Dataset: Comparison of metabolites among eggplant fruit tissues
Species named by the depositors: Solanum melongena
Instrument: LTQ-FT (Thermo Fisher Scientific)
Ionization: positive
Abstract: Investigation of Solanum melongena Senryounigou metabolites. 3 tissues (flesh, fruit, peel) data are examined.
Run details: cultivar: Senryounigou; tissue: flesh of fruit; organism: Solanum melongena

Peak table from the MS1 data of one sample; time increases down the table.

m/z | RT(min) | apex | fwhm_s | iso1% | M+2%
1125.561 | 54.44 | 8.9e2 | 117 | - | -
810.371 | 54.44 | 5.0e2 | 49 | - | -
561.843 | 54.49 | 6.9e2 | 18 | - | -
765.541 | 54.49 | 6.8e2 | 27 | - | -
376.053 | 54.54 | 3.5e2 | 15 | - | -
1124.868 | 54.59 | 4.9e2 | 18 | - | -
609.241 | 54.59 | 4.2e2 | 24 | - | -
540.947 | 54.64 | 9.8e2 | 21 | - | -
1141.707 | 54.64 | 5.9e2 | 105 | - | -
1132.926 | 54.64 | 5.5e2 | 18 | - | -
569.806 | 54.64 | 5.5e2 | 84 | - | -
1121.729 | 54.64 | 5.4e2 | 30 | - | -
1119.860 | 54.64 | 4.6e2 | 52 | - | -
236.179 | 54.64 | 4.2e2 | 47 | - | -
379.038 | 54.69 | 1.6e3 | 137 | - | -
873.530 | 54.69 | 7.1e2 | 64 | - | -
873.632 | 54.69 | 6.2e2 | 38 | - | -
1139.483 | 54.69 | 6.0e2 | 114 | - | -
1118.601 | 54.69 | 5.1e2 | 32 | - | -
378.029 | 54.74 | 1.1e3 | 47 | - | -
1132.876 | 54.74 | 6.9e2 | 50 | - | -
304.640 | 54.74 | 6.2e2 | 58 | - | -
1123.901 | 54.74 | 5.4e2 | 177 | - | -
379.031 | 54.74 | 5.2e2 | 29 | - | -
1119.631 | 54.74 | 5.2e2 | 32 | - | -
871.452 | 54.74 | 4.4e2 | 32 | - | -
117.589 | 54.74 | 4.0e2 | 71 | - | -
391.286 | 54.79 | 9.5e2 | 21 | - | -
739.510 | 54.79 | 7.6e2 | 32 | - | -
1102.643 | 54.79 | 5.8e2 | 80 | - | -
561.790 | 54.79 | 5.7e2 | 83 | - | -
435.789 | 54.79 | 4.7e2 | 85 | - | -
1124.760 | 54.84 | 2.2e3 | 146 | 36 | -
376.019 | 54.84 | 9.5e2 | 59 | - | -
1123.471 | 54.84 | 9.5e2 | 108 | - | -
1124.827 | 54.84 | 8.8e2 | 224 | - | -
308.001 | 54.84 | 8.6e2 | 61 | - | -
561.831 | 54.84 | 6.9e2 | 76 | - | -
1315.739 | 54.84 | 6.8e2 | 26 | 79 | -
309.998 | 54.84 | 6.5e2 | 116 | - | -
